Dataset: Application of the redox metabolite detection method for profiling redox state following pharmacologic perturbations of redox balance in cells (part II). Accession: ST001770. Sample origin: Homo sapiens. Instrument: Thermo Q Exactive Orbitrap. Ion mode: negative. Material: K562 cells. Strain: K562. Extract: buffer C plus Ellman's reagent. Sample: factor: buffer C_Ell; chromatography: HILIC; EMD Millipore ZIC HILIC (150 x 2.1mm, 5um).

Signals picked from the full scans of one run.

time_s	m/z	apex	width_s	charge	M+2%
241	350.987	1.2e6	13	-	-
243	258.998	2.2e6	17	-	-
243	394.759	1.2e6	17	-	-
245	122.991	4.3e7	11	-	-
245	188.984	2.6e6	8	-	-
245	111.994	2.3e6	25	-	-
247	159.985	2.9e6	11	-	-
247	395.008	2.6e6	17	-	-
247	261.990	1.7e6	7	-	-
247	78.906	1.6e6	11	-	-
247	258.031	1.4e6	10	-	-
249	124.994	8.6e6	23	-	-
249	229.959	3.4e6	13	-	-
249	257.940	2.8e6	9	-	-
249	257.955	2.4e6	8	-	-
249	395.053	1.7e6	8	-	-
249	173.007	1.1e6	11	-	-
251	124.987	3.5e6	23	-	-
251	138.992	3.2e6	17	-	-
251	257.869	2.6e6	6	-	-
251	241.974	2.2e6	42	-	-
251	394.752	2.0e6	18	-	-
251	229.998	2.0e6	4	-	-
251	395.030	1.6e6	7	-	-
251	205.982	1.6e6	8	-	-
251	154.994	1.5e6	11	-	-
251	258.016	1.5e6	13	-	-
254	395.995	2.8e6	34	-	-
254	215.987	2.5e6	11	-	-
254	395.175	2.2e6	16	-	-
254	262.977	1.4e6	8	-	-
256	135.986	5.8e6	30	-	-
256	87.996	2.2e6	13	-	-
256	493.007	1.8e6	7	-	-
258	244.973	9.8e6	39	-	-
258	171.015	5.1e6	49	-	-
258	94.996	3.4e6	49	-	-
258	257.935	3.1e6	8	-	-
258	258.025	3.0e6	6	-	-
258	123.986	2.6e6	8	-	-
258	233.977	2.0e6	22	-	-
258	168.046	2.0e6	8	-	-
258	350.965	1.8e6	6	-	-
258	301.012	1.6e6	17	-	-
260	110.991	5.0e7	36	-	-
260	205.987	1.5e7	51	-	-
260	162.002	5.8e6	45	-	-
260	112.987	3.8e6	13	-	-
260	168.984	3.3e6	34	-	-
260	229.016	2.5e6	6	-	-
262	275.973	6.8e6	36	-	-
262	276.982	6.0e6	29	-	-
262	228.008	2.8e6	23	-	-
262	258.092	2.8e6	21	-	-
262	257.952	2.2e6	8	-	-
262	201.997	1.9e6	8	-	-
263	261.525	1.5e6	47	-	-
264	257.963	8.7e6	47	-	-
264	201.992	5.5e6	42	-	-
264	111.994	3.6e6	25	-	-
264	205.974	2.8e6	23	-	-
264	258.029	2.7e6	33	-	-
264	231.995	1.8e6	13	-	-
264	257.932	1.8e6	8	-	-
264	305.979	1.5e6	13	-	-
266	200.018	3.0e7	47	1	-
266	257.993	2.3e7	45	-	-
266	140.982	2.3e7	47	-	-
266	199.010	1.9e7	49	1	-
266	258.000	1.1e7	47	-	-
266	201.002	4.4e6	49	-	-
266	134.007	3.9e6	28	-	-
266	214.987	3.5e6	51	-	-
266	277.995	2.5e6	15	-	-
266	234.985	1.9e6	12	-	-
268	257.982	3.7e9	48	-	-
268	350.976	8.2e7	47	-	-
268	303.975	5.8e7	47	-	-
268	230.990	4.6e7	47	-	-
268	231.983	3.3e7	47	-	-
268	138.020	1.8e7	49	-	-
268	107.991	1.7e7	59	-	-
268	124.994	1.1e7	34	-	-
268	274.980	1.0e7	44	-	-
268	171.988	6.8e6	40	-	-
268	98.743	4.7e6	53	-	-
268	225.997	3.8e6	39	-	-
268	261.996	3.4e6	48	-	-
268	212.018	3.3e6	32	-	-
268	82.996	2.4e6	15	-	-
268	395.054	1.2e6	6	-	-
270	397.964	3.8e7	49	-	-
270	233.982	1.0e7	39	-	-
270	177.979	4.2e6	47	-	-
270	174.002	3.8e6	45	-	-
270	197.977	3.4e6	25	-	-
270	259.970	2.7e6	17	-	-
270	262.977	2.4e6	15	-	-
270	123.999	2.4e6	21	-	-
270	78.906	1.8e6	25	-	-
273	152.989	2.7e8	55	1	-
273	275.980	7.9e7	48	-	-
273	196.979	4.2e7	51	-	-
273	308.981	2.8e7	46	1	-
273	394.944	1.3e7	46	-	-
273	230.982	1.3e7	33	-	-
273	155.000	7.9e6	45	-	-
273	217.987	7.3e6	51	-	-
273	199.983	6.2e6	25	-	-
273	139.985	4.6e6	45	-	-
273	308.990	4.1e6	46	-	-
273	226.009	3.5e6	8	-	-
273	87.009	3.3e6	15	-	-
273	153.989	2.6e6	17	-	-
273	123.986	2.5e6	11	-	-
273	286.972	2.2e6	13	-	-
273	170.992	1.9e6	8	-	-
275	394.966	2.8e9	51	1	8
275	138.986	4.7e8	49	1	-
275	229.987	3.7e8	47	-	-
275	259.977	3.3e8	48	1	9
275	306.986	2.9e8	49	-	-
275	231.990	3.5e7	47	1	6
275	227.005	2.5e7	46	-	-
275	172.023	1.2e7	49	-	-
275	203.995	9.7e6	47	-	-
275	204.979	7.7e6	49	-	-
275	258.004	5.0e6	40	-	-
275	398.956	5.0e6	33	-	-
275	258.999	3.6e6	28	-	-
275	229.016	3.2e6	11	-	-
275	168.046	2.9e6	13	-	-
275	243.986	2.7e6	9	-	-
275	200.013	2.4e6	15	-	-
275	394.756	2.3e6	19	-	-
277	169.992	1.3e8	49	1	-
277	197.987	1.3e8	51	1	-
277	153.997	1.2e8	49	-	-
277	110.991	5.0e7	21	-	-
277	213.992	1.9e7	47	-	-
277	394.987	1.2e7	8	-	-
277	794.939	8.7e6	34	-	-
277	352.971	7.7e6	20	-	-
277	245.982	6.1e6	11	-	-
277	305.971	5.7e6	29	-	-
277	174.984	5.6e6	40	-	-
277	394.931	5.0e6	17	-	-
277	151.981	4.8e6	53	-	-
277	258.008	3.6e6	19	-	-
277	256.974	3.4e6	45	-	-
277	262.989	2.9e6	30	-	-
277	88.107	2.3e6	17	-	-
277	205.982	2.1e6	8	-	-
278	259.984	3.0e8	48	1	10
278	261.533	2.1e6	47	-	-
279	258.985	4.9e8	48	-	-
279	790.942	3.7e8	38	1	22
279	273.976	7.6e7	47	-	-
279	307.989	3.7e7	48	-	-
279	257.968	2.7e7	46	-	-
279	87.885	1.2e7	36	-	-
279	276.988	9.7e6	33	-	-
279	87.883	9.3e6	36	-	-
279	216.979	8.7e6	49	-	-
279	215.995	7.6e6	45	-	-
279	398.968	5.8e6	17	-	-
279	228.979	5.0e6	23	-	-
279	87.996	3.3e6	21	-	-
279	106.996	3.0e6	15	-	-
279	140.990	2.8e6	15	-	-
279	173.007	2.4e6	17	-	-
279	120.999	2.2e6	8	-	-
280	394.939	1.6e7	49	-	-
281	122.991	6.3e7	38	1	-
281	260.992	2.1e7	45	-	-
281	242.982	2.1e7	47	-	-
281	257.970	2.0e7	44	-	-
281	154.985	1.4e7	55	-	-
281	351.979	1.1e7	49	-	-
281	135.986	7.3e6	21	-	-
281	277.976	7.1e6	47	-	-
281	261.973	6.2e6	39	-	-
281	175.010	5.6e6	42	-	-
281	257.959	4.9e6	23	-	-
281	232.986	4.7e6	42	-	-
281	198.002	3.8e6	47	-	-
281	321.985	3.6e6	21	-	-
281	258.095	3.5e6	14	-	-
281	257.933	2.9e6	15	-	-
281	164.989	2.5e6	11	-	-
281	257.874	2.5e6	10	-	-
281	88.105	2.1e6	28	-	-
282	232.974	2.3e7	47	-	-
283	257.996	2.7e7	48	-	-
283	218.104	2.1e7	19	-	-
283	304.978	8.2e6	45	1	-
283	155.993	6.3e6	45	-	-
283	257.871	3.8e6	4	-	-
283	234.970	3.5e6	19	-	-
283	168.984	2.9e6	6	-	-
283	123.986	2.8e6	6	-	-
283	212.984	2.3e6	25	-	-
283	350.965	1.9e6	6	-	-
283	395.054	1.3e6	19	-	-
285	228.127	1.0e7	8	1	-
285	233.977	1.1e6	4	-	-
287	307.112	1.6e7	10	1	3
287	229.135	1.9e6	8	-	-
287	259.970	1.5e6	7	-	-
287	243.081	1.3e6	7	-	-
289	382.966	1.4e6	13	-	-
290	164.072	2.6e7	11	1	-
290	110.958	2.2e7	11	-	-
290	812.924	2.8e6	32	-	-
290	112.954	2.5e6	6	-	-
290	174.099	2.5e6	13	-	-
293	416.948	1.5e6	29	-	-
294	426.938	1.1e6	24	-	-
296	561.992	3.3e6	11	1	14
296	166.018	2.6e6	11	-	-
300	181.051	3.2e6	15	-	-
300	167.035	2.6e6	15	-	-
304	230.008	3.0e6	22	-	-
304	170.020	1.6e6	23	-	-
306	269.039	3.3e6	22	1	-
307	272.002	3.2e7	23	1	5
307	758.971	1.6e7	32	1	19
307	126.986	1.6e6	26	-	-
308	362.994	8.2e7	30	1	5
308	228.013	6.5e7	23	1	-
308	277.009	3.1e6	29	-	-
309	198.015	1.5e7	28	1	5
309	217.021	1.9e6	32	-	-
309	319.004	1.5e6	23	-	-
311	275.013	7.1e7	31	1	-
311	245.015	7.3e6	30	1	-
313	94.981	1.6e6	66	-	-
317	89.025	2.1e7	6	-	-
317	129.019	3.5e6	23	-	-
319	726.997	7.6e6	23	1	15
319	160.062	1.6e6	21	-	-
322	130.087	8.9e7	15	-	-
322	586.994	1.6e6	49	-	-
324	89.024	2.2e8	9	-	-
324	137.105	1.5e6	15	-	-
326	131.091	5.6e6	15	1	-
328	555.022	1.5e6	23	-	-
330	129.019	4.6e6	9	-	-
332	89.024	5.3e8	19	-	-
334	91.029	4.1e6	28	-	-
337	90.028	1.7e7	28	-	-
337	166.055	1.3e6	73	-	-
337	221.013	1.2e6	4	-	-
339	187.042	1.5e7	26	1	1
339	186.046	3.6e6	26	-	-
339	289.038	1.5e6	33	1	7
343	89.027	3.7e6	19	-	-
343	89.022	2.9e6	17	-	-
345	89.024	4.3e8	9	-	-
349	89.025	3.0e8	11	-	-
349	130.087	6.2e7	15	-	-
354	128.035	4.4e6	11	-	-
354	78.986	1.7e6	24	-	-
358	85.030	1.4e6	17	-	-
362	112.988	1.5e6	9	-	-
367	129.019	1.8e7	39	1	-
367	173.009	8.4e6	32	1	-
367	148.044	4.5e6	19	1	5
367	347.026	3.2e6	18	1	3
367	190.036	2.4e6	24	1	-
367	233.031	2.4e6	25	-	-
367	85.030	2.0e6	11	1	-
367	192.023	1.1e6	100	-	-
369	203.083	5.9e6	19	1	-
369	111.009	2.7e6	22	1	-
369	99.009	2.2e6	30	1	-
369	112.988	1.9e6	9	1	-
369	383.048	1.9e6	32	1	5
371	191.020	1.6e7	106	-	-
375	236.005	2.2e6	16	1	2
379	254.016	9.6e6	16	1	2
380	112.988	1.1e6	11	-	-
382	217.083	1.1e6	11	-	-
384	320.063	1.9e7	6	1	3
384	302.052	1.3e7	6	1	2
384	142.999	6.0e6	28	-	-
384	128.030	2.7e6	9	-	-
384	319.079	1.6e6	6	1	-
385	279.060	4.2e6	8	1	-
385	651.092	2.9e6	6	1	17
385	391.033	1.2e6	11	1	-
386	128.035	5.8e8	9	1	1
386	364.992	1.7e8	6	1	8
386	153.997	6.5e6	11	1	5
386	321.001	3.9e6	7	1	6
386	752.977	3.2e6	9	1	27
386	257.078	2.6e6	5	1	-
386	730.993	2.3e6	9	-	-
386	165.997	2.2e6	9	-	-
386	150.017	1.8e6	11	-	-
386	129.032	1.7e6	9	-	-
386	386.974	1.6e6	9	1	8
386	373.017	1.3e6	5	1	11
386	120.999	1.2e6	9	-	-
386	378.988	1.2e6	5	1	-
387	274.000	2.2e7	8	1	9
387	241.021	2.5e6	8	1	4
388	230.011	6.5e6	8	1	8
388	123.999	3.3e6	9	-	-
388	128.030	2.2e6	9	-	-
388	155.010	2.1e6	9	-	-
388	197.031	1.7e6	9	1	-
388	150.002	1.6e6	11	-	-
388	167.005	1.5e6	11	1	-
388	111.020	1.3e6	9	-	-
392	254.016	8.6e6	10	1	2
392	236.005	2.0e6	10	1	2
393	146.046	1.2e7	11	1	-
399	189.041	1.8e6	13	1	-
399	124.992	1.1e6	11	-	-
401	302.052	1.3e6	19	1	-
404	126.905	2.5e6	11	-	-
404	243.062	1.3e6	13	1	-
408	94.981	1.5e6	30	-	-
412	75.009	1.2e6	13	-	-
417	116.072	1.5e7	13	1	-
421	151.026	4.2e6	13	1	-
423	94.981	1.5e6	24	-	-
431	333.019	2.6e6	17	-	-
432	242.028	1.1e6	15	1	5
436	114.056	3.0e7	15	1	-
438	121.030	1.7e6	35	-	-
438	142.999	1.2e6	17	-	-
445	151.061	2.0e6	15	1	-
445	348.964	1.5e6	15	1	16
447	180.067	2.0e7	15	1	-
447	105.019	4.9e6	6	1	-
447	261.062	1.7e6	15	1	2
447	94.981	1.6e6	26	-	-
469	101.024	1.1e6	9	-	-
471	87.009	1.6e6	108	1	-
473	179.056	1.4e6	20	1	-
474	367.106	2.2e6	13	1	3
475	165.020	5.5e6	76	-	-
475	89.024	3.2e6	26	-	-
475	71.014	1.6e6	20	1	-
475	113.024	1.2e6	17	1	-
477	121.030	2.1e6	28	1	-
477	323.080	1.9e6	11	1	2
479	327.057	3.8e6	13	1	3
481	287.052	2.9e6	14	1	-
482	103.004	1.5e6	7	-	-
482	128.035	1.3e6	24	-	-
488	167.021	7.6e6	13	1	-
488	355.052	2.8e6	14	1	3
488	331.054	1.8e6	9	1	3
488	359.049	1.5e6	11	1	2
492	163.025	3.0e7	17	1	1
492	103.004	7.5e6	13	1	-
492	307.048	2.4e6	10	1	-
492	245.043	2.0e6	10	1	-
492	485.020	1.4e6	7	1	9
492	353.090	1.3e6	12	1	3
495	135.030	4.2e7	13	1	1
495	181.072	1.2e7	13	1	1
495	279.053	3.8e6	9	1	2
495	325.095	2.2e6	10	1	4
497	394.966	7.1e6	4	1	10
499	197.987	7.0e7	15	1	5
499	153.997	1.0e7	15	1	5
499	106.996	2.9e6	15	1	3
499	184.961	1.3e6	15	1	10
500	634.992	8.1e6	12	1	21
501	316.991	9.0e7	15	1	9
501	656.974	2.7e6	15	1	17
501	185.969	2.4e6	15	1	10
501	96.970	2.3e6	6	-	-
501	111.009	1.9e6	32	-	-
501	229.959	1.6e6	15	1	9
501	320.998	1.6e6	14	1	-
502	270.946	2.3e6	12	1	94
503	99.009	4.4e6	9	-	-
503	338.973	1.9e6	19	1	9
505	115.004	1.7e6	6	-	-
505	189.004	1.5e6	32	-	-
508	85.030	2.1e6	11	-	-
510	145.014	1.6e8	11	1	1
510	96.970	8.2e6	11	-	-
510	208.986	7.9e6	19	1	31
510	115.004	4.7e6	9	1	-
510	89.024	4.0e6	17	-	-
510	217.048	3.2e6	19	1	35
510	98.967	3.0e6	11	-	-
510	180.991	1.9e6	11	-	-
512	173.009	1.2e7	17	1	1
512	142.999	1.1e7	17	1	9
512	190.036	3.8e6	15	1	-
512	112.988	2.0e6	19	1	-
512	244.023	1.7e6	11	-	-
512	92.928	1.6e6	13	-	-
